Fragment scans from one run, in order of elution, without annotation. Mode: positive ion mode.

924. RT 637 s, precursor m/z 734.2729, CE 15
{"ms2": [[89.0603, 59], [387.2277, 48], [409.5017, 51], [446.2629, 52], [463.6827, 59], [504.4922, 48], [524.6348, 53], [550.3310, 60], [645.0732, 48], [650.9208, 50], [704.4432, 57], [706.6951, 48], [709.2689, 64], [712.9816, 59], [721.2805, 57], [732.6012, 86], [732.6510, 100], [732.6647, 50]]}

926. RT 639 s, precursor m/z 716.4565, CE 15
{"ms2": [[89.0607, 24], [133.0873, 20], [315.1823, 21], [363.2513, 24], [525.1595, 24], [592.8568, 24], [670.1334, 23], [679.4156, 31], [679.8257, 20], [687.5901, 20], [690.7188, 22], [700.2545, 33], [704.7645, 20], [706.1864, 21], [707.1281, 25], [707.2559, 20], [709.5651, 41], [716.4522, 100]]}

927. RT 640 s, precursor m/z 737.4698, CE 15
{"ms2": [[89.0615, 47], [133.0871, 56], [402.2450, 48], [431.2674, 45], [445.2898, 43], [460.9477, 51], [520.5699, 44], [588.7372, 66], [610.1884, 45], [622.1430, 45], [668.4171, 57], [703.1104, 45], [724.1354, 69], [724.6547, 77], [726.8585, 51], [728.4444, 64], [730.7432, 61], [737.4761, 100]]}

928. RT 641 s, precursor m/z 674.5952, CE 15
{"ms2": [[133.0881, 30], [454.2782, 33], [555.3634, 35], [558.8274, 49], [568.3581, 36], [602.8641, 38], [610.1802, 35], [612.9113, 30], [620.9054, 29], [632.2957, 42], [639.0897, 35], [641.6079, 32], [653.4099, 100], [657.4358, 30], [667.6978, 39], [670.5831, 32], [671.2491, 34], [672.9267, 75]]}

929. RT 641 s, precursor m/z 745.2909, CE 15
{"ms2": [[147.1012, 64], [362.8919, 94], [484.9624, 66], [489.3020, 70], [550.1412, 63], [577.3645, 62], [615.7225, 74], [643.1802, 70], [651.1517, 72], [671.4224, 69], [699.6900, 63], [719.4396, 70], [723.9497, 75], [725.1931, 98], [733.6646, 65], [738.2189, 70], [743.6430, 63], [745.2862, 100]]}

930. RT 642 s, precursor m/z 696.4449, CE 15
{"ms2": [[89.0600, 97], [177.1114, 71], [359.2032, 55], [460.5260, 54], [463.7949, 54], [484.9561, 69], [493.2934, 52], [592.5850, 58], [597.3765, 53], [604.5763, 60], [607.3786, 53], [632.6526, 73], [653.4177, 53], [675.8653, 67], [684.4271, 57], [689.0005, 63], [689.6851, 86], [694.4366, 100]]}

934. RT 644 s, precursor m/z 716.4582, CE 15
{"ms2": [[89.0588, 82], [237.1552, 71], [484.9613, 58], [517.0905, 86], [599.3654, 72], [635.3969, 70], [645.0665, 65], [651.0208, 75], [674.6620, 67], [677.3660, 61], [684.4188, 64], [690.0903, 59], [698.1786, 99], [703.2567, 60], [703.4266, 61], [703.6508, 69], [707.1110, 100], [712.9603, 60]]}

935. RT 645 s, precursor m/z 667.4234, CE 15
{"ms2": [[89.0595, 23], [133.0876, 27], [340.8095, 20], [499.2887, 21], [520.3322, 22], [571.5367, 24], [594.0170, 20], [621.3973, 21], [629.8083, 23], [630.0060, 32], [632.9972, 22], [637.6205, 19], [642.6832, 24], [644.8186, 24], [661.9396, 20], [662.4023, 19], [665.8695, 37], [667.4141, 100]]}

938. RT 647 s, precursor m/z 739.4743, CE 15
{"ms2": [[89.0601, 75], [448.5371, 74], [506.6530, 74], [598.1738, 78], [599.3679, 100], [624.8764, 98], [674.2133, 78], [695.8802, 91], [697.2683, 75], [707.9991, 89], [717.5806, 82], [719.0562, 80], [723.2368, 73], [726.4557, 79], [726.6556, 84], [729.4500, 90], [736.2792, 83], [739.4828, 74]]}

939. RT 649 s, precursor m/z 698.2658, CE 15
{"ms2": [[89.0604, 87], [133.0856, 60], [431.2580, 59], [457.7849, 52], [459.2959, 68], [500.3181, 72], [519.9873, 85], [541.6952, 65], [606.3849, 79], [625.1501, 52], [653.4097, 52], [672.9140, 82], [675.4453, 55], [675.9846, 100], [685.0842, 51], [693.4446, 51], [694.7819, 51], [696.7579, 79]]}

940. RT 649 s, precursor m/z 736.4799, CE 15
{"ms2": [[89.0593, 100], [439.2660, 66], [460.0963, 73], [571.3484, 73], [614.0952, 59], [616.8737, 70], [622.8723, 58], [636.5698, 69], [666.5062, 58], [690.5770, 70], [706.7771, 78], [706.9587, 59], [709.5945, 56], [714.4548, 58], [726.7847, 58], [727.9384, 70], [728.7874, 75], [736.4848, 84]]}

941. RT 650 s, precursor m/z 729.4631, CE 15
{"ms2": [[177.1127, 11], [417.2529, 11], [427.2613, 9], [485.3032, 14], [499.9710, 13], [537.5474, 15], [545.1287, 14], [602.7129, 12], [617.8924, 15], [668.2540, 14], [670.2559, 9], [675.0239, 10], [694.4402, 11], [697.6347, 16], [706.4225, 11], [714.9269, 10], [716.9431, 10], [729.4680, 100]]}

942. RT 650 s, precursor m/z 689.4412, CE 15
{"ms2": [[387.2346, 68], [463.2798, 59], [518.9062, 63], [534.3369, 74], [541.3414, 69], [577.3602, 70], [595.6269, 79], [596.3707, 66], [607.3641, 98], [611.5734, 66], [616.3800, 89], [629.6989, 100], [630.9830, 90], [643.7338, 88], [653.2451, 80], [659.6063, 80], [667.4056, 63], [675.2388, 64]]}

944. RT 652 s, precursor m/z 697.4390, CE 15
{"ms2": [[89.0608, 42], [363.2179, 17], [460.2837, 18], [474.5542, 19], [505.3072, 19], [514.8184, 19], [530.6592, 27], [563.3404, 17], [655.4000, 19], [662.4263, 18], [665.3949, 19], [665.9219, 25], [670.7563, 24], [683.1752, 26], [689.9456, 26], [690.9904, 21], [695.4278, 18], [697.4341, 100]]}

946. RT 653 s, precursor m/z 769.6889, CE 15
{"ms2": [[184.0733, 65], [213.1109, 100], [580.1436, 66], [610.3813, 69], [620.0637, 65], [642.1342, 59], [687.6718, 68], [701.9418, 59], [721.0386, 62], [723.7919, 70], [740.9683, 64], [743.5131, 82], [745.9642, 70], [758.6746, 87], [758.8945, 60], [762.0661, 59], [767.6954, 66], [767.8797, 65]]}

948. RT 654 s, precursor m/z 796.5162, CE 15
{"ms2": [[89.0593, 6], [184.0728, 8], [327.7067, 7], [493.5554, 5], [573.1108, 5], [610.3779, 5], [736.5092, 6], [743.7868, 5], [749.7131, 6], [750.6453, 5], [762.6655, 5], [764.2206, 6], [765.4724, 5], [767.2838, 5], [784.8829, 5], [787.5026, 7], [791.8359, 5], [796.5085, 100]]}

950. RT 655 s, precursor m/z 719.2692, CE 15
{"ms2": [[89.0612, 69], [133.0872, 74], [330.2087, 55], [417.2489, 69], [446.0739, 57], [453.2595, 60], [522.8083, 68], [523.6490, 56], [588.8670, 100], [644.0170, 63], [688.4417, 98], [690.4176, 57], [691.9488, 65], [693.4418, 70], [695.1259, 55], [701.7045, 83], [710.4863, 55], [715.4285, 61]]}

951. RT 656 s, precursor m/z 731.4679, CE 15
{"ms2": [[89.0600, 61], [133.0872, 34], [525.3319, 40], [572.8562, 35], [593.3627, 49], [650.4054, 39], [665.0270, 32], [672.6173, 37], [673.4180, 100], [682.7766, 35], [692.1115, 64], [709.1053, 60], [714.1192, 35], [720.0933, 46], [720.6677, 35], [721.7023, 51], [723.9433, 32], [731.4702, 56]]}

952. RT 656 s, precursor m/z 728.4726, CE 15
{"ms2": [[243.2550, 33], [481.2901, 47], [504.9073, 43], [546.0430, 52], [624.1583, 34], [651.3979, 45], [678.1454, 46], [694.4329, 32], [697.2677, 35], [704.4109, 36], [712.4578, 40], [715.6677, 34], [716.4337, 35], [716.9365, 47], [724.7569, 34], [726.2797, 32], [726.9498, 100], [728.4698, 35]]}

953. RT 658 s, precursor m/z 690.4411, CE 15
{"ms2": [[89.0603, 100], [472.2902, 34], [537.3406, 48], [556.8520, 42], [562.3421, 35], [571.3556, 34], [583.3629, 39], [592.3691, 48], [596.7534, 43], [610.7972, 33], [632.6533, 43], [642.4025, 40], [645.4853, 51], [670.6351, 36], [673.0239, 52], [679.7731, 41], [680.2622, 35], [687.4232, 36]]}

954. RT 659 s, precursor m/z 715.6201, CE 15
{"ms2": [[101.0623, 75], [295.1979, 82], [512.5969, 66], [517.3417, 100], [518.8211, 74], [528.9904, 68], [537.8366, 88], [542.2817, 77], [578.3595, 64], [599.5911, 65], [603.5658, 68], [619.3709, 79], [666.7489, 87], [677.9997, 68], [679.4269, 69], [684.7632, 75], [685.4507, 64], [702.6429, 84]]}

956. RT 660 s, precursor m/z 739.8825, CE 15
{"ms2": [[133.0864, 75], [412.2518, 49], [424.2765, 61], [481.3047, 46], [607.6243, 51], [640.7976, 53], [700.2445, 80], [708.4636, 56], [709.6100, 61], [711.4902, 46], [712.4532, 48], [716.3066, 61], [716.4343, 67], [718.5679, 67], [728.6111, 53], [731.1280, 100], [734.6201, 49], [735.8911, 50]]}

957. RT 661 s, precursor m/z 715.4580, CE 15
{"ms2": [[195.1131, 64], [245.1561, 46], [421.9157, 48], [456.4682, 46], [464.9531, 70], [513.9117, 53], [532.0689, 47], [536.3383, 65], [555.5944, 57], [570.8740, 81], [585.6089, 65], [623.3815, 47], [657.5392, 64], [665.2487, 49], [691.7634, 55], [692.4319, 65], [692.6538, 79], [715.4630, 100]]}

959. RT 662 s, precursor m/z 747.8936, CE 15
{"ms2": [[89.0612, 90], [159.1400, 81], [432.2668, 56], [499.3018, 54], [519.3222, 50], [603.3679, 66], [613.4025, 55], [666.7625, 62], [679.4219, 62], [686.8630, 65], [698.9068, 81], [703.1760, 100], [723.7789, 63], [724.6407, 69], [728.5004, 56], [736.4694, 63], [737.4922, 51], [739.7514, 55]]}

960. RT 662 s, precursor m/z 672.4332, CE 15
{"ms2": [[133.0866, 87], [272.8441, 63], [357.2302, 64], [408.2639, 61], [443.1807, 76], [475.2925, 60], [480.8834, 56], [486.3016, 56], [570.3658, 62], [581.3606, 74], [609.3859, 58], [610.3889, 67], [634.0504, 69], [644.2166, 100], [645.7405, 66], [646.4020, 64], [661.0782, 71], [665.8366, 58]]}

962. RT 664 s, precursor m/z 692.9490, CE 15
{"ms2": [[89.0603, 63], [131.0920, 56], [457.4707, 45], [469.2950, 46], [474.7892, 51], [539.4149, 51], [573.6097, 50], [582.6882, 45], [598.0280, 47], [601.6321, 45], [610.9736, 55], [628.3921, 79], [643.7598, 72], [668.0758, 60], [680.4901, 45], [682.8398, 54], [690.7134, 81], [691.2500, 100]]}

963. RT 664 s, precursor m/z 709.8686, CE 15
{"ms2": [[89.0608, 42], [391.2430, 48], [448.2624, 45], [548.8503, 40], [557.8479, 46], [559.0566, 44], [561.3528, 44], [593.1091, 45], [609.7652, 62], [635.3939, 42], [636.6442, 74], [676.0276, 42], [684.9134, 100], [687.1397, 46], [687.7290, 70], [694.3196, 45], [696.6486, 42], [704.6895, 40]]}

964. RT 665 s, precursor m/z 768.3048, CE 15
{"ms2": [[184.0753, 64], [395.9974, 85], [533.3401, 98], [584.7770, 64], [665.4014, 55], [695.4352, 78], [726.2770, 88], [726.4628, 54], [731.2631, 98], [736.0172, 53], [743.1257, 70], [744.9033, 54], [750.7604, 53], [752.7365, 55], [757.9681, 59], [758.4841, 100], [759.3956, 77], [760.6383, 53]]}

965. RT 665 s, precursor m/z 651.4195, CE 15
{"ms2": [[115.1138, 49], [330.1409, 55], [413.2533, 49], [466.2896, 82], [485.3045, 58], [501.3062, 49], [525.5046, 48], [563.0956, 49], [583.3676, 87], [600.8798, 60], [602.7065, 62], [610.6443, 100], [614.3776, 46], [632.3942, 77], [632.5708, 63], [639.3942, 46], [641.0550, 50], [647.6663, 57]]}

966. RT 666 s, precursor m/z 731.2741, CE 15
{"ms2": [[177.1113, 76], [343.2097, 56], [544.7569, 59], [577.8558, 65], [618.8737, 66], [657.3958, 52], [667.4078, 53], [672.4376, 50], [682.4328, 61], [685.9336, 56], [700.2407, 63], [701.9423, 64], [702.0987, 70], [704.4429, 58], [706.6014, 50], [707.1689, 62], [721.1017, 55], [731.2746, 100]]}

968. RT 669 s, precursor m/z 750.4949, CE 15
{"ms2": [[111.8653, 71], [381.8994, 74], [503.8149, 68], [645.1936, 66], [694.4005, 72], [718.7860, 94], [719.2703, 80], [719.2918, 74], [725.9312, 79], [727.8857, 75], [728.1879, 81], [730.3210, 100], [732.5879, 91], [736.3356, 85], [738.4475, 85], [740.6403, 79], [743.1248, 82], [748.7958, 81]]}

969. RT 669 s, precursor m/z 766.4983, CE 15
{"ms2": [[103.0731, 44], [184.0733, 52], [532.6758, 47], [544.3368, 61], [603.0467, 49], [617.6265, 50], [626.7305, 61], [635.3906, 58], [687.2723, 46], [697.2530, 48], [707.4425, 47], [732.0652, 43], [741.4510, 61], [745.4620, 50], [755.6399, 57], [756.1096, 61], [760.4865, 65], [766.4896, 100]]}

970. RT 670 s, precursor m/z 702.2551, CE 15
{"ms2": [[184.0745, 100], [321.1964, 18], [406.2463, 19], [527.3173, 16], [537.9789, 16], [548.0131, 17], [551.9429, 18], [622.3897, 15], [630.0763, 26], [641.2060, 22], [644.3932, 17], [661.5424, 17], [666.1825, 23], [668.6115, 17], [678.4196, 18], [682.5042, 23], [689.9214, 17], [702.2621, 24]]}

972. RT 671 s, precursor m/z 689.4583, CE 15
{"ms2": [[89.0601, 73], [230.1370, 100], [459.2929, 68], [501.5024, 73], [534.3317, 70], [546.3211, 63], [574.5879, 71], [584.8392, 72], [626.0524, 84], [638.9938, 88], [660.2094, 63], [660.5820, 96], [668.6225, 61], [676.8380, 100], [677.0416, 64], [679.7772, 63], [680.2880, 63], [689.4620, 73]]}

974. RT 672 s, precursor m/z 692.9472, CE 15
{"ms2": [[133.0846, 57], [493.9784, 58], [496.3094, 71], [520.8431, 50], [549.3272, 67], [610.5782, 60], [631.5876, 48], [640.0732, 48], [651.7475, 100], [656.9435, 64], [659.0066, 55], [665.8315, 72], [667.9534, 47], [673.8997, 47], [677.8546, 55], [677.9131, 56], [684.9404, 50], [687.9235, 49]]}

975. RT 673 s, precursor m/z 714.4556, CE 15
{"ms2": [[89.0607, 48], [391.7289, 46], [418.2545, 48], [445.2742, 41], [469.9497, 41], [499.9717, 49], [565.1147, 71], [591.3777, 48], [592.3688, 42], [598.3696, 41], [611.2242, 100], [677.5983, 49], [693.4305, 74], [704.1068, 43], [707.3018, 41], [707.3295, 40], [708.6998, 41], [712.0435, 72]]}

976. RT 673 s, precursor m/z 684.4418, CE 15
{"ms2": [[193.1119, 59], [327.2139, 81], [411.2440, 53], [482.2794, 64], [488.3130, 54], [489.3073, 74], [519.3063, 70], [525.3038, 60], [525.8381, 56], [569.5406, 100], [584.3524, 55], [656.0735, 62], [667.3870, 73], [671.9959, 89], [673.6389, 58], [674.0266, 64], [674.4313, 54], [680.4156, 56]]}

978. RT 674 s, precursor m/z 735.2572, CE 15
{"ms2": [[305.6890, 50], [427.7616, 79], [576.0583, 45], [578.1008, 46], [621.3848, 47], [626.5190, 46], [671.9115, 46], [679.9139, 54], [680.2709, 66], [695.7662, 50], [700.6383, 75], [703.0432, 53], [709.0536, 80], [715.0958, 58], [723.8597, 76], [723.9714, 50], [728.4615, 67], [735.2590, 100]]}

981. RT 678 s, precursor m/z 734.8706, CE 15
{"ms2": [[101.0600, 59], [427.2874, 52], [574.6087, 56], [583.0320, 47], [619.1401, 44], [632.7580, 71], [635.4022, 51], [636.7499, 47], [642.1362, 51], [663.4257, 45], [674.4155, 50], [702.1043, 69], [703.0445, 42], [721.2628, 42], [723.0589, 74], [723.4659, 100], [734.8617, 74], [734.8755, 67]]}

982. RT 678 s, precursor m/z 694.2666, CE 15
{"ms2": [[89.0608, 59], [199.0929, 81], [209.1306, 56], [213.1145, 64], [416.2519, 65], [515.9153, 84], [523.1144, 100], [552.3506, 66], [571.8590, 56], [577.5540, 78], [595.5646, 64], [627.0735, 68], [627.3973, 58], [662.5850, 75], [682.4432, 60], [685.8455, 80], [692.2887, 78], [692.6046, 67]]}

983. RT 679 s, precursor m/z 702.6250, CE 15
{"ms2": [[184.0744, 100], [345.1895, 22], [453.2673, 21], [459.2925, 19], [552.6862, 16], [563.1506, 23], [580.6139, 15], [618.7685, 27], [641.1267, 19], [643.3965, 30], [650.6481, 22], [662.8159, 24], [670.2525, 24], [672.9374, 18], [677.6166, 31], [691.8269, 21], [692.0221, 15], [701.0453, 17]]}

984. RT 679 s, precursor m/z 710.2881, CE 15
{"ms2": [[364.2303, 48], [373.2199, 60], [446.5231, 53], [499.8153, 70], [595.8869, 54], [611.1296, 92], [625.4261, 48], [632.7286, 58], [647.8389, 53], [665.2772, 53], [677.6127, 60], [679.7662, 76], [688.8998, 100], [689.1769, 92], [692.1794, 75], [699.4348, 49], [700.1024, 50], [700.3895, 54]]}

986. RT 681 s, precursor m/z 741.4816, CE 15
{"ms2": [[163.9964, 57], [213.1089, 62], [425.2463, 77], [523.3386, 68], [554.5473, 96], [567.0268, 57], [673.4178, 62], [676.8492, 67], [679.0120, 71], [685.1077, 56], [685.2852, 66], [692.8329, 100], [694.2350, 66], [702.6539, 75], [704.4650, 83], [712.1122, 92], [712.4273, 89], [733.7787, 95]]}

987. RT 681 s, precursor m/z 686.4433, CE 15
{"ms2": [[287.0281, 44], [413.6518, 48], [455.2908, 71], [456.2811, 56], [461.9450, 79], [474.3196, 53], [533.9861, 44], [582.6896, 52], [622.3845, 65], [633.3829, 64], [656.0667, 65], [657.7604, 56], [660.5839, 45], [667.5565, 47], [674.9062, 76], [677.6456, 50], [679.1127, 50], [686.4377, 100]]}

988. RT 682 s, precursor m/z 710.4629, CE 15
{"ms2": [[89.0601, 59], [421.2235, 62], [460.2849, 61], [523.3168, 53], [525.3120, 51], [529.5767, 54], [530.9397, 100], [547.3416, 56], [569.1105, 60], [640.7272, 59], [645.0813, 74], [646.8881, 50], [673.6302, 49], [673.8334, 90], [686.5498, 65], [691.1930, 73], [699.7556, 54], [701.8268, 53]]}

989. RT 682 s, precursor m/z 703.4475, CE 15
{"ms2": [[133.0871, 15], [184.0749, 100], [193.1349, 14], [334.2006, 13], [406.2487, 16], [477.2670, 12], [480.3052, 15], [541.8511, 14], [542.4489, 16], [552.3483, 13], [587.2826, 18], [639.7482, 18], [680.0860, 15], [682.0822, 13], [683.4248, 23], [685.0216, 13], [689.4297, 14], [703.4478, 24]]}

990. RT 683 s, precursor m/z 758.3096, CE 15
{"ms2": [[86.0965, 5], [124.9988, 5], [184.0736, 100], [466.2963, 5], [511.3208, 6], [552.3430, 7], [660.8341, 7], [666.4001, 5], [669.1667, 5], [686.4243, 4], [701.4385, 5], [716.9496, 5], [717.6520, 8], [723.6637, 4], [737.2334, 5], [743.8735, 8], [745.9637, 8], [747.8696, 6]]}

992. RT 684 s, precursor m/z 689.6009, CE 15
{"ms2": [[133.0867, 60], [279.1661, 62], [387.7430, 64], [388.2408, 100], [470.1258, 94], [484.9492, 55], [503.3181, 72], [529.3252, 68], [573.5404, 53], [585.1237, 53], [605.3846, 63], [610.2393, 64], [665.4125, 76], [671.8514, 62], [674.2116, 62], [676.0802, 66], [679.6099, 87], [683.6774, 89]]}

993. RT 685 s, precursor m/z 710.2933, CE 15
{"ms2": [[164.9749, 60], [327.9944, 53], [419.2447, 73], [524.6535, 52], [555.3366, 52], [579.8829, 89], [606.3805, 88], [611.3851, 52], [621.5106, 63], [631.3807, 61], [670.8423, 66], [676.4286, 65], [694.5977, 60], [697.4492, 58], [701.3256, 100], [702.0955, 52], [708.4620, 54], [708.7743, 69]]}

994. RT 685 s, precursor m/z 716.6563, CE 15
{"ms2": [[257.8267, 45], [425.7507, 39], [439.7705, 56], [510.4794, 63], [521.9257, 39], [542.9327, 41], [596.1236, 42], [608.7069, 66], [629.3994, 40], [650.3948, 46], [671.8608, 79], [683.3068, 56], [694.1052, 44], [694.7465, 58], [697.9375, 64], [705.8598, 54], [706.7695, 100], [714.5025, 55]]}

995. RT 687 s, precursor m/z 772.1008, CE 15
{"ms2": [[89.0616, 55], [285.1653, 44], [357.7971, 49], [405.2494, 49], [490.1026, 100], [490.9563, 58], [530.0659, 44], [577.8597, 54], [578.8864, 56], [593.0414, 54], [629.1511, 48], [654.3990, 46], [674.1656, 43], [679.7603, 70], [755.9976, 55], [760.4709, 56], [762.1442, 44], [765.6652, 48]]}

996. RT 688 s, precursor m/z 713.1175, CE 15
{"ms2": [[342.0044, 42], [446.2691, 38], [468.2904, 44], [504.5721, 57], [508.2841, 42], [510.7772, 33], [547.8476, 40], [555.3506, 35], [588.6127, 49], [598.8771, 32], [610.0673, 37], [615.7851, 64], [636.1909, 45], [643.3906, 100], [667.4830, 60], [673.8247, 35], [694.9125, 43], [704.1270, 34]]}

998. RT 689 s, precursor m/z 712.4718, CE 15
{"ms2": [[89.0610, 46], [177.1091, 43], [458.8705, 54], [459.2998, 51], [486.1408, 100], [491.3042, 43], [593.7538, 45], [599.8809, 55], [621.3619, 43], [645.5771, 60], [650.8928, 45], [657.6601, 52], [671.4155, 48], [672.2634, 58], [675.6787, 69], [688.4237, 62], [702.4467, 46], [704.1188, 56]]}

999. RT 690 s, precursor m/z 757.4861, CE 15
{"ms2": [[125.0011, 6], [184.0741, 100], [231.1422, 6], [398.9037, 7], [480.2960, 7], [505.3012, 6], [510.3122, 5], [548.8506, 6], [603.7786, 6], [697.1020, 8], [730.9049, 7], [735.1420, 6], [741.2529, 9], [746.4778, 15], [748.1371, 5], [748.4320, 6], [755.8809, 10], [757.4807, 14]]}

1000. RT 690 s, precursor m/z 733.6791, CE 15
{"ms2": [[454.0273, 71], [489.7906, 67], [500.3120, 86], [554.3474, 71], [562.3785, 65], [619.5273, 63], [628.1099, 66], [632.5271, 100], [662.1296, 60], [672.9082, 60], [673.8390, 70], [673.9695, 60], [697.4290, 73], [699.7784, 59], [719.7836, 72], [720.9932, 75], [727.0776, 73], [728.7443, 61]]}

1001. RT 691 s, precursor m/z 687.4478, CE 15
{"ms2": [[447.2570, 40], [462.2575, 38], [476.7895, 49], [490.0423, 69], [511.8199, 45], [581.1074, 60], [584.0345, 44], [622.3860, 38], [626.8735, 38], [629.5503, 74], [643.4218, 38], [647.7385, 39], [647.9945, 51], [650.4121, 100], [656.6016, 39], [665.4674, 38], [676.4347, 63], [685.2221, 55]]}

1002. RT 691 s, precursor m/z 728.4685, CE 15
{"ms2": [[251.1659, 44], [490.5115, 51], [512.3177, 47], [513.3133, 61], [586.8710, 43], [643.8818, 52], [657.9241, 47], [679.9439, 50], [695.9216, 49], [696.8426, 81], [703.7712, 48], [707.0364, 98], [708.6578, 58], [713.1678, 56], [713.5067, 45], [714.4465, 73], [717.4571, 100], [719.8621, 57]]}

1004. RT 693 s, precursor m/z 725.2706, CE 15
{"ms2": [[487.4887, 50], [569.3451, 54], [586.3846, 53], [597.8666, 59], [633.9216, 46], [661.5978, 54], [674.9205, 51], [683.1924, 82], [694.2910, 50], [695.6351, 45], [696.9482, 100], [698.2758, 88], [700.1288, 58], [703.6886, 60], [703.9169, 45], [712.0239, 49], [712.2326, 51], [721.7606, 74]]}

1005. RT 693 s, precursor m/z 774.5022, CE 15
{"ms2": [[373.8210, 77], [441.2747, 75], [443.2643, 74], [509.3126, 82], [522.5836, 74], [523.9331, 86], [621.6433, 69], [661.8829, 100], [663.4138, 91], [684.5609, 51], [689.7621, 52], [743.6591, 75], [747.1370, 79], [761.3308, 66], [761.4854, 51], [767.9906, 50], [772.8815, 87], [774.4968, 50]]}

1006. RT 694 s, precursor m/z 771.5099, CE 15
{"ms2": [[89.0607, 52], [472.3828, 52], [483.2838, 68], [521.3206, 52], [589.0359, 67], [593.0880, 63], [689.7554, 57], [704.5270, 86], [716.4413, 74], [719.1008, 61], [734.8379, 68], [738.2018, 58], [740.6786, 100], [741.3130, 67], [742.8328, 83], [758.7573, 55], [759.5001, 54], [761.6057, 54]]}

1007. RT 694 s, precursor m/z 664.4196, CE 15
{"ms2": [[103.0740, 72], [109.0773, 50], [194.1199, 72], [271.1496, 50], [363.2255, 55], [432.7541, 46], [472.3001, 56], [508.3189, 45], [541.0700, 50], [542.3382, 54], [626.5847, 53], [632.6404, 90], [637.0555, 48], [640.3974, 47], [652.7437, 100], [661.4325, 80], [662.0619, 51], [664.4102, 84]]}

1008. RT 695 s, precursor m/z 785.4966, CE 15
{"ms2": [[184.0724, 55], [417.2707, 42], [431.2550, 39], [471.7969, 39], [511.3214, 37], [525.3102, 44], [630.7901, 41], [654.8100, 49], [658.4176, 42], [694.4348, 40], [696.3962, 48], [740.4890, 38], [747.9319, 37], [763.7200, 49], [770.2505, 39], [770.4858, 43], [777.2985, 50], [785.5003, 100]]}

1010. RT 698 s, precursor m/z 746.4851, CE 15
{"ms2": [[172.9322, 24], [512.0586, 25], [519.2103, 26], [543.3248, 27], [556.3233, 28], [559.3585, 27], [605.8824, 25], [659.4124, 28], [661.9216, 33], [666.4258, 24], [685.0552, 25], [695.9537, 38], [713.5515, 42], [718.0712, 100], [719.1390, 29], [723.4586, 30], [726.6252, 43], [732.4387, 26]]}

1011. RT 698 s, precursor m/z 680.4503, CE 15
{"ms2": [[229.1348, 42], [238.8238, 47], [352.2015, 43], [387.2332, 44], [444.3046, 45], [460.5266, 43], [489.3119, 59], [524.3489, 73], [556.0835, 50], [577.9613, 62], [604.9012, 68], [628.3885, 70], [635.9816, 100], [640.6437, 50], [641.4070, 42], [650.0123, 44], [651.1566, 42], [666.1760, 41]]}

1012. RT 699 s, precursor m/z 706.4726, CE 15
{"ms2": [[133.0855, 41], [421.5119, 82], [431.2579, 43], [439.2024, 55], [478.2756, 47], [495.2575, 76], [497.5511, 40], [516.0770, 55], [543.6711, 56], [551.3223, 73], [551.3317, 100], [582.0396, 55], [615.7253, 66], [663.4518, 48], [666.1596, 64], [678.2875, 50], [684.2898, 67], [696.1754, 54]]}

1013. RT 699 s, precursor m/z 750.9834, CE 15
{"ms2": [[245.1528, 44], [437.2486, 52], [458.2770, 40], [530.3409, 50], [546.3695, 60], [562.9540, 44], [564.8482, 44], [596.8876, 44], [611.7946, 39], [650.1368, 50], [674.3823, 100], [681.0485, 49], [686.0919, 42], [693.4332, 54], [714.2365, 50], [715.4345, 53], [723.7733, 60], [750.9814, 69]]}

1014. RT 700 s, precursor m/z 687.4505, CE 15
{"ms2": [[89.0609, 68], [316.1805, 53], [497.9113, 55], [508.9218, 49], [511.0704, 96], [523.9647, 71], [537.6737, 86], [555.8774, 84], [556.5374, 71], [580.7106, 54], [596.6919, 66], [614.1360, 50], [639.4221, 62], [653.2125, 49], [664.4106, 71], [675.4419, 71], [677.7713, 100], [685.8228, 62]]}

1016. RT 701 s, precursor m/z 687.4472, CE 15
{"ms2": [[75.8906, 24], [89.0607, 28], [364.8911, 21], [368.2495, 18], [383.8964, 17], [388.9179, 19], [459.0169, 21], [476.0360, 20], [512.9113, 22], [513.2679, 22], [525.7963, 18], [553.5848, 18], [564.8528, 21], [637.4022, 19], [638.2333, 31], [639.2862, 23], [682.2960, 30], [687.4396, 100]]}

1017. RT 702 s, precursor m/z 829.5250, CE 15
{"ms2": [[180.1026, 2], [331.0995, 21], [332.1034, 3], [475.5326, 2], [521.4133, 5], [537.1663, 2], [556.3546, 2], [575.2911, 3], [575.3020, 9], [576.3077, 3], [723.2303, 2], [728.0261, 2], [758.9862, 2], [784.8282, 2], [811.7864, 2], [817.5141, 2], [823.5173, 2], [829.5254, 100]]}

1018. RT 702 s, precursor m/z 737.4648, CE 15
{"ms2": [[425.1497, 50], [470.3397, 49], [539.0044, 66], [543.3331, 53], [572.6076, 54], [587.1848, 49], [596.7426, 50], [615.9808, 54], [621.3875, 80], [674.4293, 50], [716.4487, 46], [718.6121, 91], [723.4656, 54], [724.6594, 70], [729.1096, 50], [730.8893, 52], [733.2808, 100], [737.4628, 94]]}

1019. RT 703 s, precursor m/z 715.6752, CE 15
{"ms2": [[193.1339, 65], [345.1942, 85], [463.2851, 70], [528.7927, 80], [534.8400, 64], [534.9867, 90], [549.0156, 75], [563.0163, 100], [564.6047, 73], [570.3543, 99], [626.6351, 98], [655.5642, 78], [673.4258, 77], [682.9099, 79], [683.0344, 67], [694.8623, 98], [700.0901, 89], [710.4355, 70]]}

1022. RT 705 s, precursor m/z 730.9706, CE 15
{"ms2": [[87.0633, 51], [147.1039, 71], [158.1029, 64], [160.0817, 70], [310.2042, 100], [456.7757, 52], [518.3278, 49], [535.7525, 79], [592.0186, 64], [608.8750, 67], [615.4234, 51], [660.4172, 51], [681.5638, 58], [697.6477, 51], [699.4373, 82], [712.1076, 52], [719.6282, 47], [721.6797, 60]]}

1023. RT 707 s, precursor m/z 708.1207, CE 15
{"ms2": [[89.0603, 79], [133.0893, 81], [373.2189, 57], [394.7392, 57], [419.2628, 54], [452.2668, 55], [475.2921, 63], [495.2668, 62], [602.1234, 51], [607.3857, 55], [660.7689, 51], [663.4461, 80], [666.0887, 59], [667.7772, 62], [668.2172, 90], [675.5986, 100], [681.9306, 57], [697.4159, 59]]}

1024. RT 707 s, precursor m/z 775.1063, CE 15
{"ms2": [[89.0593, 67], [158.0945, 43], [350.2030, 59], [452.2041, 40], [461.2781, 42], [478.0885, 50], [515.3069, 37], [540.0894, 46], [547.3510, 100], [548.0113, 40], [602.7768, 52], [664.2494, 55], [687.9140, 66], [705.1912, 84], [733.9662, 41], [739.4428, 68], [741.4601, 48], [744.0726, 43]]}

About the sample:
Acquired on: Waters SYNAPT G2-S
